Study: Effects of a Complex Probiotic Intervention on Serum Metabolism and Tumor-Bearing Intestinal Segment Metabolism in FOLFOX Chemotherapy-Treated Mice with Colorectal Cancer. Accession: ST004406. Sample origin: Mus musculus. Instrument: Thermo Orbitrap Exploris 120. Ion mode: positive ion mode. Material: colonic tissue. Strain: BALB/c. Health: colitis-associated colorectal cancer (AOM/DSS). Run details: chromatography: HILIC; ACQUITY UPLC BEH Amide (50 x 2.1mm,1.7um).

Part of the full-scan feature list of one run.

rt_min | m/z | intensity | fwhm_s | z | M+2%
3.10 | 120.048 | 3.2e5 | 5 | - | -
3.10 | 161.092 | 2.8e5 | 3 | - | -
3.11 | 638.699 | 1.5e6 | 5 | 1 | 53
3.11 | 260.171 | 1.0e6 | 5 | 1 | -
3.11 | 255.145 | 7.1e5 | 14 | - | -
3.11 | 415.738 | 5.2e5 | 8 | - | -
3.11 | 333.793 | 5.0e5 | 10 | - | -
3.11 | 117.102 | 4.9e5 | 14 | - | -
3.11 | 127.050 | 4.4e5 | 3 | - | -
3.11 | 538.743 | 4.2e5 | 5 | 1 | 44
3.11 | 838.612 | 3.5e5 | 5 | 1 | 76
3.11 | 878.567 | 3.5e5 | 5 | 1 | 30
3.11 | 191.102 | 3.2e5 | 3 | - | -
3.11 | 614.653 | 2.8e5 | 5 | - | -
3.11 | 577.695 | 2.4e5 | 6 | - | -
3.11 | 288.103 | 2.2e5 | 3 | - | -
3.11 | 417.737 | 2.1e5 | 8 | - | -
3.11 | 714.611 | 2.0e5 | 5 | - | -
3.11 | 877.568 | 2.0e5 | 3 | - | -
3.12 | 477.739 | 3.8e5 | 7 | - | -
3.12 | 170.117 | 3.1e5 | 12 | - | -
3.12 | 641.695 | 2.4e5 | 6 | - | -
3.12 | 622.726 | 2.1e5 | 9 | - | -
3.13 | 114.031 | 2.2e6 | 3 | - | -
3.13 | 218.139 | 1.2e6 | 3 | 1 | -
3.13 | 277.827 | 2.9e5 | 11 | - | -
3.14 | 83.120 | 1.4e6 | 4 | 1 | 22
3.14 | 122.082 | 9.5e5 | 3 | - | -
3.14 | 125.086 | 4.8e5 | 3 | - | -
3.14 | 195.881 | 4.8e5 | 13 | - | -
3.14 | 236.149 | 2.4e5 | 3 | - | -
3.16 | 167.244 | 2.8e6 | 3 | - | -
3.16 | 170.254 | 5.8e5 | 3 | - | -
3.16 | 142.035 | 2.6e5 | 14 | - | -
3.16 | 107.114 | 2.6e5 | 3 | - | -
3.16 | 396.790 | 2.0e5 | 11 | - | -
3.17 | 146.081 | 8.3e5 | 5 | - | -
3.17 | 177.087 | 6.2e5 | 3 | - | -
3.17 | 130.086 | 4.6e5 | 5 | - | -
3.17 | 276.065 | 4.0e5 | 8 | - | -
3.17 | 354.780 | 3.0e5 | 11 | - | -
3.17 | 146.027 | 2.4e5 | 4 | - | -
3.17 | 419.225 | 2.0e5 | 6 | - | -
3.18 | 298.813 | 8.5e5 | 12 | - | -
3.18 | 260.124 | 4.9e5 | 4 | - | -
3.18 | 300.811 | 2.6e5 | 12 | - | -
3.18 | 369.987 | 2.4e5 | 8 | - | -
3.19 | 196.097 | 8.6e5 | 3 | - | -
3.19 | 186.112 | 2.9e5 | 5 | - | -
3.20 | 70.065 | 1.6e6 | 8 | 1 | -
3.20 | 131.118 | 8.3e5 | 8 | 1 | -
3.20 | 212.091 | 4.1e5 | 3 | - | -
3.20 | 285.119 | 3.1e5 | 3 | - | -
3.20 | 100.076 | 2.9e5 | 12 | - | -
3.20 | 229.154 | 2.8e5 | 10 | - | -
3.20 | 302.218 | 2.7e5 | 4 | - | -
3.20 | 277.049 | 2.7e5 | 8 | - | -
3.21 | 173.103 | 2.4e6 | 7 | 1 | 12
3.21 | 283.062 | 2.4e6 | 3 | 1 | 10
3.21 | 184.090 | 2.2e6 | 3 | 1 | 7
3.21 | 112.087 | 1.5e6 | 9 | 1 | 8
3.21 | 317.193 | 1.3e6 | 8 | 1 | -
3.21 | 201.117 | 1.3e6 | 3 | 1 | -
3.21 | 198.076 | 1.2e6 | 3 | - | -
3.21 | 75.055 | 8.8e5 | 13 | - | -
3.21 | 120.011 | 7.0e5 | 4 | - | -
3.21 | 228.080 | 6.7e5 | 3 | - | -
3.21 | 332.031 | 6.5e5 | 8 | - | -
3.21 | 199.119 | 4.5e5 | 4 | - | -
3.21 | 294.181 | 3.7e5 | 4 | - | -
3.21 | 216.868 | 3.6e5 | 12 | - | -
3.21 | 157.097 | 3.3e5 | 5 | - | -
3.21 | 99.091 | 3.1e5 | 9 | - | -
3.21 | 259.038 | 2.5e5 | 8 | - | -
3.21 | 144.102 | 2.4e5 | 4 | - | -
3.21 | 329.182 | 2.3e5 | 3 | - | -
3.21 | 179.118 | 2.1e5 | 7 | - | -
3.21 | 166.051 | 2.0e5 | 13 | - | -
3.22 | 83.060 | 2.1e6 | 13 | 1 | -
3.22 | 118.086 | 1.9e6 | 9 | 1 | 25
3.22 | 104.070 | 1.9e6 | 3 | - | -
3.22 | 207.097 | 1.3e6 | 3 | 1 | -
3.22 | 74.096 | 1.2e6 | 10 | - | -
3.22 | 188.103 | 1.1e6 | 3 | - | -
3.22 | 97.076 | 8.1e5 | 8 | - | -
3.22 | 127.097 | 4.4e5 | 9 | - | -
3.22 | 88.112 | 4.4e5 | 9 | - | -
3.22 | 120.097 | 3.8e5 | 8 | - | -
3.22 | 283.009 | 3.4e5 | 3 | - | -
3.22 | 172.071 | 3.4e5 | 3 | - | -
3.22 | 516.314 | 3.1e5 | 2 | - | -
3.22 | 195.113 | 3.1e5 | 3 | - | -
3.23 | 109.076 | 1.5e6 | 6 | 1 | -
3.23 | 160.108 | 1.3e6 | 4 | 1 | -
3.23 | 241.154 | 1.1e6 | 14 | - | -
3.23 | 139.915 | 8.5e5 | 18 | - | -
3.23 | 181.028 | 8.0e5 | 14 | - | -
3.23 | 127.123 | 5.7e5 | 10 | - | -
3.23 | 216.123 | 5.7e5 | 4 | - | -
3.23 | 175.090 | 4.4e5 | 7 | 1 | -
3.23 | 274.274 | 4.2e5 | 10 | 1 | -
3.23 | 245.161 | 4.1e5 | 5 | - | -
3.23 | 208.133 | 2.4e5 | 4 | - | -
3.23 | 151.061 | 2.2e5 | 14 | - | -
3.23 | 227.139 | 2.0e5 | 8 | - | -
3.25 | 160.901 | 2.8e6 | 14 | - | -
3.25 | 147.076 | 2.7e6 | 5 | - | -
3.25 | 165.051 | 1.9e6 | 14 | - | -
3.25 | 206.103 | 1.4e6 | 10 | 1 | 6
3.25 | 194.084 | 1.0e6 | 3 | - | -
3.25 | 140.002 | 9.3e5 | 14 | - | -
3.25 | 171.149 | 9.2e5 | 14 | - | -
3.25 | 205.118 | 8.0e5 | 8 | 1 | -
3.25 | 320.163 | 6.2e5 | 3 | - | -
3.25 | 156.149 | 5.3e5 | 12 | - | -
3.25 | 162.899 | 4.6e5 | 14 | - | -
3.25 | 222.988 | 4.5e5 | 3 | - | -
3.25 | 225.207 | 4.3e5 | 10 | - | -
3.25 | 124.024 | 3.8e5 | 13 | - | -
3.25 | 150.058 | 3.3e5 | 12 | - | -
3.25 | 88.076 | 2.9e5 | 6 | - | -
3.25 | 256.081 | 2.7e5 | 4 | - | -
3.25 | 282.839 | 2.6e5 | 6 | - | -
3.25 | 106.086 | 2.4e5 | 7 | - | -
3.25 | 129.102 | 2.1e5 | 9 | - | -
3.25 | 360.955 | 2.0e5 | 5 | - | -
3.26 | 145.108 | 9.0e5 | 8 | - | -
3.26 | 144.982 | 7.7e5 | 7 | - | -
3.26 | 129.066 | 5.1e5 | 3 | - | -
3.26 | 84.081 | 4.3e5 | 9 | - | -
3.26 | 120.109 | 3.1e5 | 7 | - | -
3.26 | 167.048 | 3.0e5 | 14 | - | -
3.26 | 136.062 | 2.8e5 | 7 | - | -
3.26 | 74.071 | 2.5e5 | 8 | - | -
3.26 | 102.128 | 2.3e5 | 12 | - | -
3.26 | 140.118 | 2.3e5 | 8 | - | -
3.26 | 198.124 | 2.2e5 | 8 | - | -
3.26 | 207.014 | 2.1e5 | 3 | - | -
3.27 | 72.081 | 1.6e6 | 8 | - | -
3.27 | 89.107 | 1.2e6 | 8 | - | -
3.27 | 128.070 | 1.0e6 | 4 | - | -
3.27 | 258.145 | 6.1e5 | 3 | - | -
3.27 | 215.139 | 5.4e5 | 8 | - | -
3.27 | 292.175 | 3.6e5 | 3 | - | -
3.27 | 152.070 | 3.3e5 | 8 | - | -
3.27 | 314.171 | 2.7e5 | 4 | - | -
3.27 | 123.941 | 2.4e5 | 4 | - | -
3.27 | 114.055 | 2.2e5 | 7 | - | -
3.28 | 232.165 | 2.9e6 | 3 | - | -
3.28 | 288.203 | 2.8e6 | 3 | 1 | -
3.28 | 322.187 | 2.8e6 | 2 | - | -
3.28 | 182.092 | 2.5e6 | 3 | - | -
3.28 | 230.113 | 1.1e6 | 3 | - | -
3.28 | 86.096 | 1.0e6 | 4 | - | -
3.28 | 258.110 | 8.5e5 | 2 | - | -
3.28 | 78.956 | 8.4e5 | 7 | - | -
3.28 | 213.123 | 5.8e5 | 6 | - | -
3.28 | 357.224 | 5.2e5 | 5 | - | -
3.28 | 103.123 | 5.1e5 | 3 | - | -
3.28 | 177.087 | 5.0e5 | 4 | - | -
3.28 | 86.060 | 4.9e5 | 2 | - | -
3.28 | 269.161 | 4.6e5 | 7 | - | -
3.28 | 178.107 | 3.9e5 | 3 | - | -
3.28 | 156.077 | 3.8e5 | 6 | - | -
3.28 | 203.150 | 3.4e5 | 5 | - | -
3.28 | 157.083 | 2.9e5 | 3 | - | -
3.28 | 273.108 | 2.7e5 | 2 | - | -
3.28 | 331.209 | 2.5e5 | 3 | - | -
3.28 | 164.082 | 2.5e5 | 4 | - | -
3.28 | 165.066 | 2.0e5 | 6 | - | -
3.28 | 310.176 | 2.0e5 | 6 | - | -
3.29 | 144.927 | 1.7e6 | 3 | - | -
3.29 | 227.114 | 1.3e6 | 3 | - | -
3.29 | 116.082 | 9.5e5 | 5 | - | -
3.29 | 203.139 | 8.8e5 | 2 | - | -
3.29 | 250.892 | 8.4e5 | 2 | - | -
3.29 | 188.128 | 6.9e5 | 3 | - | -
3.29 | 184.920 | 4.6e5 | 3 | - | -
3.29 | 99.055 | 2.6e5 | 5 | - | -
3.30 | 345.947 | 2.4e6 | 3 | - | -
3.30 | 279.975 | 1.9e6 | 3 | - | -
3.30 | 361.978 | 1.3e6 | 3 | - | -
3.30 | 385.940 | 1.0e6 | 2 | - | -
3.30 | 174.011 | 8.5e5 | 3 | - | -
3.30 | 144.048 | 3.6e5 | 6 | - | -
3.30 | 120.966 | 3.5e5 | 5 | - | -
3.30 | 387.235 | 2.8e5 | 3 | - | -
3.30 | 122.071 | 2.6e5 | 5 | - | -
3.32 | 321.986 | 2.4e6 | 3 | - | -
3.32 | 216.022 | 2.3e6 | 3 | - | -
3.32 | 256.014 | 1.6e6 | 3 | - | -
3.32 | 380.027 | 1.1e6 | 2 | - | -
3.32 | 202.969 | 1.0e6 | 5 | - | -
3.32 | 254.147 | 7.1e5 | 4 | - | -
3.32 | 544.906 | 6.3e5 | 7 | - | -
3.32 | 566.889 | 6.1e5 | 7 | - | -
3.32 | 294.938 | 5.6e5 | 7 | - | -
3.32 | 242.962 | 4.2e5 | 6 | - | -
3.32 | 390.936 | 4.1e5 | 3 | - | -
3.32 | 272.956 | 3.2e5 | 4 | - | -
3.32 | 266.923 | 2.8e5 | 11 | - | -
3.32 | 106.971 | 2.4e5 | 5 | - | -
3.33 | 438.916 | 2.7e6 | 6 | - | -
3.33 | 702.975 | 2.7e6 | 3 | - | -
3.33 | 540.948 | 2.3e6 | 3 | - | -
3.33 | 644.933 | 2.3e6 | 3 | - | -
3.33 | 622.951 | 2.1e6 | 3 | - | -
3.33 | 516.987 | 2.1e6 | 3 | 1 | -
3.33 | 376.942 | 1.8e6 | 4 | - | -
3.33 | 578.961 | 1.8e6 | 3 | - | -
3.33 | 679.013 | 1.7e6 | 2 | - | -
3.33 | 458.945 | 1.7e6 | 3 | - | -
3.33 | 520.919 | 1.6e6 | 4 | - | -
3.33 | 504.888 | 1.5e6 | 7 | - | -
3.33 | 390.994 | 1.5e6 | 3 | - | -
3.33 | 646.912 | 1.3e6 | 3 | - | -
3.33 | 144.985 | 1.3e6 | 5 | - | -
3.33 | 518.966 | 1.2e6 | 3 | - | -
3.33 | 704.953 | 1.2e6 | 2 | - | -
3.33 | 472.997 | 1.2e6 | 3 | - | -
3.33 | 586.891 | 1.1e6 | 3 | - | -
3.33 | 254.982 | 1.1e6 | 3 | - | -
3.33 | 784.977 | 1.1e6 | 2 | - | -
3.33 | 542.927 | 9.7e5 | 4 | - | -
3.33 | 460.924 | 9.6e5 | 5 | - | -
3.33 | 602.922 | 9.6e5 | 3 | - | -
3.33 | 192.014 | 9.5e5 | 3 | - | -
3.33 | 624.929 | 9.3e5 | 3 | - | -
3.33 | 728.914 | 9.2e5 | 2 | - | -
3.33 | 366.975 | 8.6e5 | 3 | - | -
3.33 | 668.894 | 8.3e5 | 3 | - | -
3.33 | 648.891 | 8.2e5 | 4 | - | -
3.33 | 706.932 | 7.7e5 | 2 | - | -
3.33 | 626.910 | 7.4e5 | 4 | - | -
3.33 | 482.906 | 7.3e5 | 5 | - | -
3.33 | 520.945 | 7.3e5 | 4 | - | -
3.33 | 564.909 | 7.2e5 | 3 | - | -
3.33 | 786.955 | 6.8e5 | 2 | - | -
3.33 | 628.888 | 6.4e5 | 7 | - | -
3.33 | 660.963 | 6.4e5 | 2 | - | -
3.33 | 270.977 | 6.3e5 | 4 | - | -
3.33 | 522.925 | 6.1e5 | 7 | - | -
3.33 | 308.933 | 5.7e5 | 5 | - | -
3.33 | 730.893 | 5.6e5 | 3 | - | -
3.33 | 732.874 | 5.0e5 | 5 | - | -
3.33 | 544.881 | 4.9e5 | 8 | - | -
3.33 | 788.936 | 4.5e5 | 3 | - | -
3.33 | 228.021 | 4.4e5 | 3 | - | -
3.33 | 135.003 | 4.1e5 | 5 | - | -
3.33 | 610.853 | 4.1e5 | 7 | - | -
3.33 | 588.870 | 4.0e5 | 7 | - | -
3.33 | 708.913 | 3.9e5 | 3 | - | -
3.33 | 448.978 | 3.8e5 | 4 | - | -
3.33 | 172.979 | 3.5e5 | 4 | - | -
3.33 | 812.895 | 3.3e5 | 3 | - | -
3.33 | 710.890 | 3.0e5 | 7 | - | -
3.33 | 670.873 | 3.0e5 | 4 | - | -
3.33 | 271.973 | 2.5e5 | 3 | - | -
3.34 | 387.969 | 2.9e6 | 3 | - | -
3.34 | 404.001 | 2.7e6 | 3 | - | -
3.34 | 158.030 | 2.7e6 | 3 | - | -
3.34 | 528.014 | 2.4e6 | 3 | - | -
3.34 | 155.056 | 2.0e6 | 3 | - | -
3.34 | 610.017 | 1.7e6 | 3 | - | -
3.34 | 551.975 | 1.6e6 | 3 | - | -
3.34 | 435.056 | 1.5e6 | 2 | - | -
3.34 | 104.997 | 1.4e6 | 5 | - | -
3.34 | 469.972 | 1.4e6 | 3 | - | -
3.34 | 328.035 | 1.3e6 | 3 | - | -
3.34 | 177.038 | 1.3e6 | 3 | - | -
3.34 | 529.993 | 1.1e6 | 3 | - | -
3.34 | 449.969 | 9.5e5 | 4 | - | -
3.34 | 633.978 | 9.4e5 | 3 | - | -
3.34 | 146.019 | 9.4e5 | 7 | - | -
3.34 | 447.990 | 8.7e5 | 3 | - | -
3.34 | 106.996 | 8.1e5 | 5 | - | -
3.34 | 611.996 | 7.2e5 | 3 | - | -
3.34 | 531.972 | 6.8e5 | 3 | - | -
3.34 | 595.952 | 6.5e5 | 3 | - | -
3.34 | 365.987 | 6.1e5 | 3 | - | -
3.34 | 695.978 | 5.7e5 | 3 | - | -
3.34 | 533.951 | 5.2e5 | 4 | - | -
3.34 | 575.936 | 5.0e5 | 3 | - | -
3.34 | 613.975 | 4.3e5 | 3 | - | -
3.34 | 553.954 | 4.3e5 | 3 | - | -
3.34 | 410.038 | 4.2e5 | 3 | - | -
3.34 | 555.934 | 4.0e5 | 4 | - | -
3.34 | 128.960 | 3.9e5 | 4 | - | -
3.34 | 593.972 | 3.9e5 | 3 | - | -
3.34 | 90.976 | 3.6e5 | 7 | - | -
3.34 | 280.026 | 3.5e5 | 3 | - | -
3.34 | 137.045 | 3.5e5 | 3 | - | -
3.35 | 104.988 | 9.4e5 | 4 | - | -
3.35 | 246.032 | 8.1e5 | 4 | - | -
3.35 | 493.933 | 7.8e5 | 5 | - | -
3.35 | 471.951 | 7.3e5 | 4 | - | -
3.35 | 511.970 | 6.0e5 | 4 | - | -
3.35 | 198.022 | 5.0e5 | 3 | - | -
3.35 | 378.921 | 4.2e5 | 7 | - | -
3.35 | 573.968 | 3.4e5 | 3 | - | -
3.35 | 701.916 | 3.1e5 | 6 | - | -
3.35 | 105.000 | 2.8e5 | 3 | - | -
3.35 | 427.988 | 2.4e5 | 4 | - | -
3.36 | 116.082 | 1.4e6 | 3 | - | -
3.36 | 269.993 | 4.8e5 | 5 | - | -
3.36 | 130.958 | 3.6e5 | 5 | - | -
3.36 | 639.916 | 3.2e5 | 3 | - | -
3.37 | 318.900 | 1.6e6 | 7 | - | -
3.37 | 309.986 | 6.3e5 | 6 | - | -
3.37 | 208.938 | 3.3e5 | 10 | - | -
3.37 | 391.989 | 3.0e5 | 5 | - | -
3.37 | 344.984 | 2.7e5 | 10 | - | -
3.37 | 426.987 | 2.2e5 | 9 | - | -
3.37 | 758.814 | 2.1e5 | 5 | - | -
3.38 | 446.846 | 2.2e6 | 5 | - | -
3.38 | 402.882 | 2.1e6 | 5 | - | -
3.38 | 400.903 | 1.8e6 | 9 | - | -
3.38 | 118.061 | 1.7e6 | 7 | - | -
3.38 | 632.847 | 1.7e6 | 5 | - | -
3.38 | 486.865 | 1.6e6 | 6 | - | -
3.38 | 654.829 | 1.3e6 | 5 | - | -
3.38 | 548.865 | 1.0e6 | 6 | - | -
3.38 | 676.812 | 9.7e5 | 5 | - | -
3.38 | 484.885 | 8.2e5 | 8 | - | -
3.38 | 462.902 | 7.3e5 | 9 | - | -
3.38 | 296.918 | 6.6e5 | 7 | - | -
3.38 | 506.867 | 6.3e5 | 5 | - | -
3.38 | 252.928 | 5.8e5 | 5 | - | -
3.38 | 630.868 | 5.7e5 | 6 | - | -
3.38 | 694.847 | 4.7e5 | 5 | - | -
3.38 | 782.775 | 4.2e5 | 5 | - | -
3.38 | 734.852 | 4.0e5 | 8 | - | -
3.38 | 674.832 | 3.1e5 | 5 | - | -
3.38 | 679.935 | 3.0e5 | 5 | - | -
3.38 | 895.783 | 3.0e5 | 4 | - | -
3.38 | 820.814 | 2.7e5 | 4 | - | -
3.38 | 966.796 | 2.7e5 | 4 | - | -
3.38 | 736.832 | 2.5e5 | 5 | - | -
3.39 | 323.217 | 2.3e6 | 3 | - | -
3.39 | 424.864 | 2.2e6 | 5 | - | -
3.39 | 570.847 | 1.6e6 | 6 | - | -
3.39 | 266.098 | 1.3e6 | 3 | - | -
3.39 | 526.883 | 1.2e6 | 5 | - | -
3.39 | 508.846 | 1.2e6 | 5 | - | -
3.39 | 464.882 | 1.1e6 | 5 | - | -
3.39 | 592.829 | 9.1e5 | 6 | - | -
3.39 | 546.886 | 8.7e5 | 6 | - | -
3.39 | 462.878 | 8.4e5 | 6 | - | -
3.39 | 486.840 | 8.0e5 | 5 | - | -
3.39 | 125.021 | 8.0e5 | 3 | - | -
3.39 | 698.795 | 7.1e5 | 5 | - | -
3.39 | 800.811 | 6.1e5 | 5 | - | -
3.39 | 738.810 | 6.0e5 | 5 | - | -
3.39 | 530.828 | 5.9e5 | 5 | - | -
3.39 | 882.815 | 5.6e5 | 3 | - | -
3.39 | 568.868 | 5.4e5 | 6 | - | -
3.39 | 375.958 | 5.2e5 | 6 | - | -
3.39 | 380.900 | 4.9e5 | 9 | - | -
3.39 | 358.892 | 4.3e5 | 5 | - | -
3.39 | 968.775 | 4.2e5 | 5 | - | -
3.39 | 760.793 | 4.1e5 | 5 | - | -
3.39 | 425.859 | 4.1e5 | 6 | - | -
3.39 | 1052.759 | 4.0e5 | 4 | - | -
3.39 | 411.010 | 3.6e5 | 9 | - | -
3.39 | 401.898 | 3.5e5 | 5 | - | -
3.39 | 568.842 | 3.1e5 | 5 | - | -
3.39 | 85.028 | 2.9e5 | 3 | - | -
3.39 | 692.867 | 2.7e5 | 5 | - | -
3.39 | 844.774 | 2.3e5 | 3 | - | -
3.39 | 415.950 | 2.2e5 | 4 | - | -
3.39 | 880.834 | 2.0e5 | 4 | - | -
3.40 | 716.830 | 8.9e5 | 5 | 1 | -
3.40 | 528.849 | 8.1e5 | 5 | - | -
3.40 | 652.849 | 6.6e5 | 5 | - | -
3.40 | 524.903 | 6.6e5 | 7 | - | -
3.40 | 906.775 | 5.8e5 | 5 | - | -
3.40 | 552.811 | 5.6e5 | 5 | - | -
3.40 | 990.757 | 5.2e5 | 3 | - | -
3.40 | 590.850 | 4.7e5 | 7 | - | -
3.40 | 650.870 | 3.9e5 | 8 | - | -
3.40 | 798.832 | 3.8e5 | 5 | - | -
3.40 | 610.862 | 3.2e5 | 5 | - | -
3.40 | 778.827 | 2.3e5 | 5 | - | -
3.40 | 438.859 | 2.2e5 | 5 | - | -
3.40 | 372.887 | 2.2e5 | 5 | - | -
3.41 | 203.139 | 1.9e6 | 3 | - | -
3.41 | 884.794 | 6.8e5 | 5 | - | -
3.41 | 614.811 | 6.2e5 | 5 | - | -
3.41 | 822.792 | 5.9e5 | 5 | - | -
3.41 | 329.007 | 5.5e5 | 9 | - | -
3.41 | 262.982 | 5.1e5 | 8 | - | -
3.41 | 247.004 | 4.5e5 | 13 | - | -
3.41 | 359.888 | 3.5e5 | 10 | - | -
3.41 | 796.852 | 2.7e5 | 5 | - | -
3.41 | 714.850 | 2.6e5 | 5 | - | -
3.41 | 636.792 | 2.5e5 | 5 | - | -
3.41 | 1136.743 | 2.3e5 | 4 | - | -
3.43 | 162.126 | 1.4e6 | 5 | - | -
3.43 | 319.895 | 8.5e5 | 10 | - | -
3.43 | 290.884 | 5.9e5 | 10 | - | -
